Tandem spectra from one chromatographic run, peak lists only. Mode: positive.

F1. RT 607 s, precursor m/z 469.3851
{469.383, 100}
{383.312, 16}
{200.103, 15}
{368.365, 14}
{258.124, 14}
{188.112, 14}
{80.930, 13}
{455.318, 13}
{245.170, 13}
{84.084, 12}
{139.020, 12}
{204.059, 12}
{311.292, 12}
{136.080, 12}
{320.151, 11}
{288.197, 11}
{223.130, 11}
{109.098, 11}

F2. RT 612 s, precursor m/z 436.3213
{436.321, 100}
{380.263, 7}
{107.052, 4}
{149.023, 4}
{434.372, 3}
{193.032, 3}
{419.240, 3}
{250.088, 3}
{341.410, 3}
{132.105, 3}
{149.135, 3}
{408.291, 3}
{184.974, 3}
{166.092, 3}
{387.382, 3}
{421.297, 3}
{278.978, 3}
{205.222, 2}

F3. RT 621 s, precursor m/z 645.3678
{645.367, 100}
{130.155, 15}
{151.108, 15}
{265.214, 15}
{585.409, 15}
{117.089, 14}
{205.109, 13}
{506.352, 13}
{183.094, 13}
{286.156, 13}
{175.143, 13}
{399.208, 13}
{419.230, 13}
{553.277, 13}
{171.057, 12}
{314.165, 12}
{496.360, 12}
{314.270, 12}

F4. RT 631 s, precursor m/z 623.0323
{540.006, 100}
{623.031, 100}
{558.013, 62}
{413.976, 37}
{477.992, 37}
{351.957, 28}
{331.956, 26}
{455.991, 25}
{475.991, 23}
{456.992, 19}
{289.935, 19}
{290.930, 19}
{311.255, 17}
{579.346, 17}
{457.973, 16}
{95.088, 16}
{620.354, 16}
{494.000, 16}

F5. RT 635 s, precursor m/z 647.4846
{647.482, 100}
{645.470, 48}
{645.367, 47}
{390.282, 31}
{335.218, 30}
{242.866, 29}
{391.245, 28}
{336.223, 25}
{264.264, 25}
{609.303, 24}
{515.479, 22}
{508.393, 21}
{227.138, 20}
{327.250, 20}
{97.099, 18}
{98.920, 18}
{429.300, 18}
{476.357, 18}

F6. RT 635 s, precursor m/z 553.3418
{497.278, 100}
{498.277, 59}
{499.290, 27}
{441.219, 23}
{442.222, 21}
{265.272, 16}
{551.617, 16}
{498.326, 15}
{235.159, 14}
{87.049, 14}
{430.434, 14}
{253.219, 14}
{550.618, 13}
{193.170, 13}
{364.187, 12}
{317.205, 12}
{385.156, 12}
{256.147, 12}

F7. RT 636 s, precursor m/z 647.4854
{647.485, 100}
{645.370, 38}
{391.247, 37}
{335.218, 22}
{163.179, 13}
{336.224, 13}
{345.185, 13}
{597.557, 13}
{645.472, 13}
{333.207, 12}
{293.094, 12}
{561.687, 12}
{240.256, 12}
{261.215, 12}
{316.063, 12}
{134.104, 12}
{587.562, 12}
{337.276, 11}

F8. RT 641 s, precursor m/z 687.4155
{687.413, 100}
{685.432, 24}
{131.033, 9}
{71.096, 7}
{242.294, 7}
{229.152, 7}
{200.117, 6}
{359.038, 6}
{125.086, 6}
{280.248, 6}
{549.491, 6}
{450.242, 6}
{376.335, 6}
{467.221, 6}
{120.092, 5}
{265.159, 5}
{657.551, 5}
{123.075, 5}

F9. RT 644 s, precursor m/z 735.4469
{735.445, 100}
{733.430, 47}
{245.127, 39}
{255.165, 36}
{260.162, 35}
{123.115, 33}
{140.965, 33}
{325.239, 33}
{720.334, 33}
{193.101, 33}
{311.299, 32}
{565.420, 32}
{566.427, 32}
{558.014, 31}
{147.002, 30}
{273.221, 30}
{262.186, 29}
{577.495, 29}

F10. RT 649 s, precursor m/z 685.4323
{685.432, 100}
{615.504, 27}
{616.500, 18}
{683.536, 16}
{409.296, 16}
{648.291, 15}
{87.045, 15}
{80.945, 14}
{337.152, 14}
{599.215, 14}
{443.347, 13}
{221.139, 13}
{517.318, 12}
{133.084, 12}
{427.379, 12}
{135.004, 12}
{305.192, 12}
{470.759, 12}

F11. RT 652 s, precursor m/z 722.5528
{722.553, 100}
{184.072, 13}
{577.532, 12}
{334.366, 11}
{670.394, 11}
{483.250, 10}
{557.400, 10}
{720.527, 10}
{481.325, 10}
{281.224, 10}
{597.903, 10}
{203.121, 9}
{260.164, 9}
{350.264, 9}
{352.328, 9}
{579.527, 8}
{157.122, 8}
{493.274, 8}

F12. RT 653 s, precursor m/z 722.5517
{722.557, 100}
{685.437, 18}
{87.043, 18}
{553.391, 17}
{605.362, 16}
{150.066, 14}
{313.178, 14}
{247.235, 14}
{260.160, 14}
{661.436, 13}
{371.166, 13}
{175.132, 13}
{679.448, 13}
{703.408, 13}
{184.185, 13}
{370.029, 12}
{109.100, 11}
{719.415, 11}

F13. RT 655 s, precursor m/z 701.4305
{701.430, 100}
{264.268, 12}
{265.275, 5}
{521.512, 4}
{200.125, 3}
{87.045, 2}
{699.431, 2}
{553.388, 2}
{520.510, 2}
{645.363, 2}
{554.404, 2}
{589.302, 1}
{265.308, 1}
{260.167, 1}
{183.172, 1}
{502.497, 1}
{588.751, 1}
{646.362, 1}

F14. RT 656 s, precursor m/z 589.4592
{587.551, 100}
{255.222, 23}
{283.267, 20}
{429.329, 18}
{545.359, 18}
{253.203, 16}
{498.381, 16}
{199.134, 15}
{121.065, 15}
{279.157, 15}
{550.727, 15}
{587.635, 15}
{135.041, 14}
{465.392, 14}
{392.816, 13}
{188.150, 13}
{398.724, 13}
{191.030, 13}

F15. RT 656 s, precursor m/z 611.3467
{609.345, 100}
{313.180, 45}
{553.390, 38}
{554.391, 29}
{315.176, 19}
{611.351, 17}
{224.197, 15}
{405.360, 15}
{313.298, 13}
{90.993, 13}
{180.174, 12}
{355.191, 12}
{263.195, 12}
{389.258, 12}
{97.105, 12}
{553.272, 12}
{158.976, 11}
{300.181, 11}

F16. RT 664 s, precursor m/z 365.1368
{312.322, 100}
{256.263, 59}
{130.158, 50}
{107.089, 32}
{324.297, 32}
{113.066, 31}
{183.178, 31}
{145.099, 31}
{182.186, 29}
{363.152, 28}
{279.101, 28}
{339.075, 27}
{93.070, 27}
{119.088, 25}
{129.072, 24}
{363.334, 24}
{198.139, 23}
{279.158, 23}

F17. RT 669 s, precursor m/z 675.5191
{675.517, 100}
{92.932, 27}
{221.136, 25}
{673.495, 24}
{177.123, 24}
{139.039, 22}
{216.932, 21}
{326.819, 21}
{195.137, 20}
{335.177, 20}
{155.105, 20}
{219.172, 19}
{325.215, 19}
{637.431, 19}
{87.049, 19}
{672.521, 19}
{260.156, 19}
{289.200, 19}

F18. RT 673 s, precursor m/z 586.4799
{586.484, 100}
{334.215, 14}
{461.059, 13}
{259.935, 12}
{446.312, 12}
{217.950, 12}
{523.370, 12}
{232.897, 11}
{537.540, 11}
{216.920, 11}
{247.145, 11}
{462.310, 11}
{90.983, 10}
{165.163, 10}
{268.302, 10}
{326.269, 10}
{155.013, 10}
{584.496, 10}

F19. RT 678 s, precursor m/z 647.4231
{591.357, 100}
{647.419, 91}
{535.298, 52}
{592.359, 41}
{479.232, 37}
{536.300, 24}
{645.497, 16}
{335.167, 14}
{308.161, 14}
{475.304, 14}
{588.546, 12}
{380.375, 11}
{207.083, 11}
{124.114, 11}
{173.115, 11}
{348.154, 11}
{243.235, 10}
{423.171, 10}

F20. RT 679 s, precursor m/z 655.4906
{655.496, 100}
{107.089, 33}
{373.236, 23}
{317.210, 20}
{313.327, 18}
{319.230, 15}
{223.097, 15}
{592.824, 14}
{283.278, 14}
{489.352, 14}
{157.099, 13}
{532.454, 13}
{588.531, 13}
{282.285, 12}
{339.375, 12}
{595.518, 12}
{179.143, 12}
{136.119, 11}

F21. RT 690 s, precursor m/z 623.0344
{495.266, 100}
{623.033, 61}
{540.008, 56}
{551.329, 51}
{496.268, 48}
{439.204, 43}
{477.986, 26}
{607.386, 24}
{475.994, 17}
{558.018, 16}
{393.973, 15}
{383.142, 14}
{541.002, 14}
{354.938, 14}
{440.212, 14}
{608.401, 13}
{455.997, 13}
{558.487, 12}

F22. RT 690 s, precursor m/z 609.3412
{609.341, 100}
{495.265, 95}
{439.201, 77}
{552.335, 41}
{87.042, 33}
{313.276, 31}
{440.201, 31}
{551.344, 29}
{496.270, 29}
{383.142, 24}
{497.272, 24}
{277.213, 22}
{208.795, 21}
{111.084, 19}
{167.998, 19}
{607.684, 18}
{516.396, 17}
{380.248, 17}

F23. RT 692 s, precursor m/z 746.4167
{702.402, 100}
{703.409, 36}
{746.411, 23}
{460.274, 19}
{744.464, 14}
{203.129, 14}
{99.080, 13}
{634.524, 13}
{743.433, 13}
{670.411, 12}
{669.423, 12}
{608.488, 12}
{305.099, 12}
{683.435, 11}
{467.359, 11}
{543.716, 11}
{664.452, 11}
{512.392, 11}

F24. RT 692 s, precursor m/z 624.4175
{622.028, 100}
{495.266, 72}
{551.330, 59}
{439.203, 33}
{607.392, 31}
{552.333, 23}
{496.269, 23}
{540.008, 14}
{608.396, 9}
{477.987, 9}
{553.343, 8}
{497.278, 8}
{383.143, 7}
{440.207, 7}
{441.207, 5}
{558.007, 5}
{384.147, 4}
{393.969, 4}

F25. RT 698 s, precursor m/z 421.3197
{421.321, 100}
{196.096, 14}
{183.059, 9}
{211.088, 9}
{149.043, 8}
{319.195, 8}
{158.961, 8}
{161.015, 8}
{239.212, 7}
{124.083, 7}
{177.161, 7}
{213.081, 7}
{168.073, 7}
{174.969, 7}
{221.105, 6}
{146.977, 6}
{198.991, 6}
{90.972, 6}

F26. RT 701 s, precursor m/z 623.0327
{623.036, 100}
{540.009, 83}
{558.016, 37}
{478.004, 33}
{393.971, 27}
{541.013, 22}
{351.969, 21}
{455.986, 20}
{620.367, 20}
{619.389, 18}
{439.191, 17}
{331.960, 17}
{277.953, 17}
{602.197, 17}
{147.115, 16}
{99.046, 15}
{203.128, 15}
{494.011, 15}

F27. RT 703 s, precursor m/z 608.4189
{608.419, 100}
{97.112, 4}
{349.330, 4}
{359.196, 4}
{559.334, 4}
{56.999, 4}
{264.267, 4}
{324.268, 3}
{585.571, 3}
{274.171, 3}
{606.404, 3}
{203.125, 3}
{220.952, 3}
{323.259, 3}
{605.888, 3}
{282.305, 3}
{594.844, 3}
{603.226, 3}

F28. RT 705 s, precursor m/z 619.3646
{540.007, 100}
{619.367, 86}
{219.177, 67}
{558.013, 40}
{351.123, 31}
{331.954, 30}
{393.972, 25}
{477.992, 25}
{616.491, 22}
{457.986, 22}
{123.044, 19}
{429.288, 19}
{204.124, 18}
{296.182, 17}
{150.066, 17}
{476.995, 17}
{245.987, 17}
{176.064, 16}

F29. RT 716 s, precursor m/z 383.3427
{383.341, 100}
{324.326, 12}
{171.093, 10}
{314.045, 8}
{96.081, 8}
{107.085, 8}
{139.010, 8}
{172.102, 7}
{179.907, 7}
{122.091, 7}
{172.068, 7}
{283.221, 7}
{87.045, 7}
{341.193, 7}
{118.068, 6}
{381.326, 6}
{163.075, 6}
{170.105, 6}

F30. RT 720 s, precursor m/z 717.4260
{497.278, 100}
{498.282, 33}
{717.421, 28}
{499.287, 9}
{575.502, 6}
{363.177, 5}
{251.148, 5}
{499.398, 5}
{90.981, 4}
{193.165, 4}
{441.215, 4}
{496.807, 4}
{496.875, 4}

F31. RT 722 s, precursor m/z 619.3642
{540.008, 100}
{413.976, 69}
{619.361, 52}
{558.017, 45}
{476.001, 38}
{617.524, 30}
{308.340, 26}
{477.987, 22}
{139.146, 22}
{541.016, 22}
{415.977, 21}
{191.142, 20}
{87.048, 20}
{511.141, 20}
{457.999, 19}
{616.495, 19}
{165.086, 19}
{291.941, 19}

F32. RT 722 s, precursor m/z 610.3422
{610.342, 100}
{608.422, 61}
{236.181, 41}
{566.484, 40}
{155.070, 38}
{367.312, 37}
{536.738, 37}
{588.400, 37}
{607.521, 37}
{299.310, 36}
{222.181, 35}
{553.202, 34}
{447.429, 34}
{265.217, 33}
{458.246, 31}
{466.354, 31}
{123.062, 31}
{226.956, 31}

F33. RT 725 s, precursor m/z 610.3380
{610.343, 100}
{311.293, 36}
{171.120, 32}
{87.045, 31}
{607.389, 29}
{496.267, 27}
{111.117, 27}
{235.178, 27}
{101.074, 27}
{608.418, 26}
{495.289, 24}
{607.328, 24}
{279.241, 23}
{309.119, 23}
{236.136, 21}
{313.267, 21}
{436.344, 21}
{107.085, 21}

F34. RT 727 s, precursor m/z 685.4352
{497.279, 100}
{685.434, 63}
{498.282, 33}
{288.194, 24}
{683.551, 20}
{683.517, 18}
{158.968, 17}
{103.040, 16}
{499.288, 16}
{250.254, 14}
{345.251, 14}
{125.061, 14}
{382.067, 14}
{177.110, 14}
{193.087, 14}
{232.090, 13}
{99.114, 12}
{127.150, 12}

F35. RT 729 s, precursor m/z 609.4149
{609.413, 100}
{479.265, 54}
{328.238, 30}
{313.277, 27}
{480.269, 27}
{413.331, 24}
{327.227, 21}
{497.282, 20}
{149.137, 19}
{387.252, 19}
{218.086, 19}
{197.083, 18}
{422.298, 18}
{561.291, 18}
{607.529, 18}
{299.062, 17}
{573.574, 17}
{135.920, 17}

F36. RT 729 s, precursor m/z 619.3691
{619.365, 100}
{540.000, 72}
{558.016, 50}
{121.063, 28}
{477.992, 27}
{560.340, 27}
{616.501, 27}
{391.968, 26}
{413.980, 25}
{137.829, 24}
{602.019, 24}
{617.507, 24}
{107.973, 24}
{309.132, 24}
{481.324, 23}
{558.403, 23}
{415.962, 22}
{455.996, 22}

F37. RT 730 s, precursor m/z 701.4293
{701.430, 100}
{646.380, 22}
{90.978, 19}
{645.378, 19}
{698.949, 18}
{569.340, 18}
{131.033, 16}
{318.236, 16}
{468.313, 16}
{497.263, 16}
{305.163, 15}
{337.297, 15}
{410.998, 15}
{699.538, 15}
{181.095, 15}
{302.188, 15}
{319.225, 14}
{426.240, 14}

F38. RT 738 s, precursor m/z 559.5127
{559.517, 100}
{515.314, 78}
{516.366, 32}
{122.082, 28}
{311.299, 28}
{436.991, 27}
{510.421, 27}
{516.319, 27}
{151.149, 26}
{354.940, 26}
{331.130, 26}
{516.434, 26}
{541.452, 26}
{457.411, 25}
{132.991, 25}
{270.206, 25}
{446.378, 25}
{226.946, 24}

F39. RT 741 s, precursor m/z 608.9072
{607.328, 100}
{327.228, 99}
{606.478, 93}
{319.217, 83}
{117.118, 73}
{264.275, 71}
{175.140, 62}
{606.034, 59}
{398.887, 50}
{486.963, 49}
{328.244, 48}
{564.528, 46}
{87.045, 44}
{149.138, 44}
{178.136, 42}
{206.806, 42}
{263.163, 42}
{377.856, 42}

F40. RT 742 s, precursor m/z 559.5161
{559.521, 100}
{557.366, 71}
{557.440, 71}
{218.921, 66}
{177.171, 63}
{457.101, 55}
{252.094, 54}
{297.199, 54}
{295.156, 52}
{388.349, 50}
{511.042, 50}
{162.999, 50}
{183.059, 50}
{216.926, 48}
{320.919, 48}
{497.206, 48}
{219.204, 47}
{516.322, 47}

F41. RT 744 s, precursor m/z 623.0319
{540.006, 100}
{623.032, 99}
{511.266, 92}
{558.017, 87}
{292.927, 47}
{455.204, 45}
{457.977, 42}
{512.264, 40}
{621.449, 40}
{399.134, 35}
{567.327, 33}
{332.938, 32}
{456.200, 31}
{135.119, 31}
{620.371, 31}
{416.011, 31}
{433.371, 30}
{403.207, 29}

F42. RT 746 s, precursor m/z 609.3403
{609.339, 100}
{327.223, 23}
{252.268, 20}
{264.269, 19}
{265.273, 16}
{270.975, 15}
{283.298, 13}
{87.046, 12}
{222.113, 12}
{607.423, 12}
{352.395, 11}
{281.254, 11}
{373.948, 11}
{487.498, 11}
{53.071, 11}
{323.249, 11}
{211.093, 10}
{169.149, 10}

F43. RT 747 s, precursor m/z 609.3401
{609.340, 100}
{607.516, 15}
{419.994, 13}
{87.041, 12}
{159.136, 12}
{120.083, 12}
{283.267, 12}
{506.298, 12}
{135.001, 12}
{311.303, 12}
{557.258, 12}
{350.933, 12}
{585.375, 11}
{551.422, 11}
{200.865, 11}
{415.233, 11}
{573.027, 11}
{288.153, 11}

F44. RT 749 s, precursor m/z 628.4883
{560.504, 100}
{561.503, 60}
{452.756, 16}
{562.513, 15}
{585.395, 14}
{282.075, 14}
{298.269, 13}
{363.149, 13}
{582.993, 13}
{357.139, 12}
{479.361, 12}
{290.951, 12}
{565.629, 12}
{315.329, 11}
{210.095, 11}
{339.286, 11}
{182.079, 11}
{129.880, 10}

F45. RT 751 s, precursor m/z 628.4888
{560.502, 100}
{561.507, 44}
{562.508, 12}
{563.512, 8}
{560.419, 6}
{626.390, 5}
{264.268, 4}
{482.521, 4}

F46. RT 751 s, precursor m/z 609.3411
{609.340, 100}
{116.991, 10}
{416.308, 10}
{290.016, 10}
{283.308, 10}
{97.103, 10}
{291.965, 9}
{203.132, 9}
{87.047, 9}
{149.135, 9}
{606.375, 8}
{329.202, 8}
{195.104, 8}
{264.263, 8}
{356.065, 8}
{607.372, 8}
{161.134, 8}
{227.142, 8}

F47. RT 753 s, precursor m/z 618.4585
{540.001, 100}
{560.503, 98}
{561.501, 75}
{475.998, 54}
{616.581, 37}
{477.995, 36}
{393.984, 35}
{536.852, 25}
{336.951, 25}
{615.598, 24}
{82.958, 23}
{319.003, 23}
{211.092, 23}
{136.122, 22}
{274.932, 22}
{558.147, 21}
{398.974, 21}
{492.315, 21}

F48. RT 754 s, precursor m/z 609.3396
{609.340, 100}
{355.069, 12}
{391.288, 9}
{325.307, 9}
{551.267, 9}
{187.064, 8}
{282.268, 8}
{607.702, 8}
{174.950, 8}
{299.062, 8}
{380.743, 8}
{606.510, 8}
{403.321, 8}
{125.057, 8}
{167.141, 8}
{285.008, 8}
{368.112, 8}
{607.336, 8}

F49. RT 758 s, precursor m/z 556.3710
{282.268, 100}
{215.155, 95}
{515.423, 89}
{90.974, 87}
{327.207, 83}
{332.336, 83}
{475.433, 83}
{313.274, 82}
{283.167, 75}
{318.325, 75}
{554.550, 75}
{109.100, 74}
{283.264, 71}
{289.136, 71}
{536.512, 71}
{198.192, 68}
{469.311, 67}
{228.134, 66}

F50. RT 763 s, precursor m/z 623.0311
{623.035, 100}
{540.008, 80}
{477.985, 35}
{475.992, 34}
{558.014, 33}
{289.944, 21}
{619.373, 20}
{621.422, 20}
{393.966, 19}
{620.403, 18}
{107.965, 17}
{537.404, 17}
{413.980, 17}
{351.977, 16}
{274.938, 15}
{457.008, 15}
{121.118, 15}
{414.095, 15}

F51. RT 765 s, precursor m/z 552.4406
{288.196, 100}
{290.202, 24}
{288.235, 22}
{550.625, 21}
{289.199, 18}
{313.180, 17}
{535.325, 13}
{509.457, 13}
{537.526, 13}
{289.281, 12}
{320.041, 12}
{137.822, 11}
{177.111, 11}
{97.101, 10}
{119.081, 10}
{145.058, 10}
{311.314, 10}
{483.272, 10}

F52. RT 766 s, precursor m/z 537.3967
{537.396, 100}
{264.270, 81}
{265.273, 18}
{282.280, 18}
{252.267, 12}
{283.283, 6}
{253.271, 5}
{369.211, 5}
{256.263, 4}

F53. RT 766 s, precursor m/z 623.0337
{540.007, 100}
{623.027, 65}
{620.376, 53}
{477.982, 35}
{560.494, 23}
{331.955, 21}
{476.001, 20}
{619.359, 19}
{619.393, 19}
{264.260, 17}
{406.169, 17}
{417.968, 17}
{559.015, 16}
{243.974, 16}
{436.008, 16}
{334.947, 15}
{445.200, 15}
{537.388, 15}

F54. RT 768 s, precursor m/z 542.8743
{540.397, 100}
{539.397, 56}
{264.271, 46}
{540.530, 33}
{473.166, 24}
{266.275, 21}
{265.272, 19}
{521.507, 17}
{250.968, 16}
{401.144, 15}
{539.518, 14}
{212.073, 14}
{283.284, 14}
{536.098, 14}
{541.274, 14}
{257.275, 13}
{256.257, 13}
{480.898, 13}

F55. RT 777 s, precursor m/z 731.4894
{686.436, 100}
{687.442, 94}
{688.441, 39}
{685.431, 17}
{689.443, 10}
{495.264, 9}
{663.491, 8}
{607.381, 8}
{591.515, 7}
{704.460, 7}
{182.167, 6}
{266.147, 6}
{688.647, 6}
{242.284, 6}
{351.149, 6}
{690.431, 6}
{688.532, 6}
{703.446, 6}

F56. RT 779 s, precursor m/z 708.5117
{607.395, 100}
{663.456, 76}
{495.265, 68}
{551.322, 65}
{608.395, 35}
{664.459, 26}
{553.333, 23}
{609.394, 16}
{496.277, 16}
{665.468, 14}
{552.327, 14}
{639.512, 12}
{175.132, 12}
{439.206, 10}
{497.279, 10}
{217.093, 10}
{705.418, 10}
{307.105, 10}

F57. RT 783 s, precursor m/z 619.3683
{619.365, 100}
{540.012, 47}
{477.992, 40}
{149.137, 28}
{267.950, 28}
{331.952, 25}
{125.988, 24}
{177.161, 23}
{607.639, 23}
{393.988, 23}
{475.278, 22}
{215.001, 22}
{333.962, 22}
{266.919, 21}
{475.997, 21}
{186.966, 20}
{408.355, 19}
{311.942, 19}

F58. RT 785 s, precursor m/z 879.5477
{217.104, 100}
{213.112, 35}
{182.025, 17}
{218.110, 17}
{215.126, 16}
{217.134, 14}
{157.124, 13}
{216.930, 12}
{214.100, 12}
{215.087, 12}
{170.966, 11}
{218.921, 11}
{216.195, 10}
{257.182, 10}
{817.584, 10}
{218.149, 10}
{615.652, 10}
{663.473, 9}

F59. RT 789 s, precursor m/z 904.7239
{242.285, 100}
{247.168, 58}
{124.089, 32}
{243.286, 26}
{663.452, 22}
{607.384, 14}
{904.718, 12}
{665.465, 11}
{243.942, 10}
{664.461, 10}
{608.391, 10}
{241.177, 10}
{685.436, 9}
{244.224, 8}
{87.045, 7}
{244.171, 7}
{117.094, 6}
{243.096, 6}

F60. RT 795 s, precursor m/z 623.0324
{623.031, 100}
{540.006, 91}
{558.015, 58}
{477.988, 33}
{331.958, 20}
{475.990, 17}
{393.968, 16}
{289.950, 15}
{373.972, 15}
{455.982, 15}
{415.978, 14}
{309.955, 13}
{248.979, 13}
{353.953, 11}
{311.949, 11}
{541.012, 11}
{413.978, 10}
{290.932, 10}

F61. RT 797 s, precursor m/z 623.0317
{623.032, 100}
{540.004, 59}
{558.015, 21}
{455.988, 20}
{477.991, 18}
{475.997, 17}
{541.009, 12}
{393.973, 10}
{226.955, 8}
{290.004, 7}
{158.968, 7}
{413.976, 6}
{245.940, 6}
{457.986, 6}
{331.949, 6}
{559.016, 5}
{269.933, 5}
{542.011, 5}

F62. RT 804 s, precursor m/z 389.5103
{149.023, 100}
{167.037, 23}
{150.025, 18}
{115.961, 18}
{310.164, 16}
{123.119, 16}
{333.145, 16}
{207.117, 15}
{365.002, 15}
{373.966, 14}
{148.904, 14}
{230.998, 14}
{159.972, 14}
{328.196, 14}
{353.956, 14}
{262.926, 14}
{387.230, 14}
{230.889, 13}

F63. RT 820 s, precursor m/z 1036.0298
{413.264, 100}
{943.993, 57}
{414.268, 32}
{884.940, 16}
{115.034, 16}
{944.999, 16}
{864.481, 15}
{877.782, 13}
{415.269, 12}
{535.499, 12}
{760.580, 12}
{623.763, 12}
{733.061, 12}
{602.983, 12}
{656.068, 12}
{383.845, 12}
{452.882, 11}
{867.347, 11}

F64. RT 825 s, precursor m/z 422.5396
{149.013, 100}
{131.002, 71}
{375.218, 46}
{318.999, 35}
{266.955, 33}
{358.003, 32}
{331.216, 31}
{167.026, 31}
{358.217, 29}
{147.069, 29}
{100.992, 28}
{361.056, 28}
{112.995, 27}
{150.022, 27}
{112.100, 27}
{225.980, 27}
{151.019, 27}
{321.964, 26}

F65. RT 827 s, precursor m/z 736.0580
{644.007, 100}
{622.023, 28}
{131.001, 25}
{115.037, 17}
{449.861, 12}
{415.978, 11}
{149.008, 11}
{528.982, 11}
{542.783, 11}
{523.519, 11}
{167.021, 10}
{562.776, 10}
{602.023, 10}
{644.074, 9}
{386.029, 9}
{623.043, 9}
{516.828, 9}
{376.311, 9}

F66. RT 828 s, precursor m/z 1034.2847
{413.265, 100}
{414.269, 30}
{944.002, 29}
{622.029, 19}
{301.140, 15}
{922.013, 13}
{813.144, 12}
{536.369, 11}
{115.036, 10}
{534.979, 10}
{648.828, 10}
{644.046, 10}
{945.276, 9}
{415.261, 9}
{527.000, 9}
{944.986, 9}
{526.503, 9}
{723.966, 8}

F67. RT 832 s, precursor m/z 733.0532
{644.010, 100}
{622.026, 19}
{645.011, 16}
{377.011, 13}
{579.306, 10}
{418.240, 9}
{544.966, 9}
{397.046, 9}
{228.972, 9}
{644.099, 8}
{522.492, 8}
{513.340, 8}
{359.430, 7}
{357.435, 7}
{362.932, 7}
{421.323, 7}
{488.042, 7}
{500.007, 7}

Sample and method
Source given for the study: Homo sapiens
Instrument: maXis
Preparation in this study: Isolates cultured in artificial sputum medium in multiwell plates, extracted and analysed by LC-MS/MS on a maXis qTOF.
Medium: artificial sputum medium
Material: culture
Data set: CF Strains ASM Media
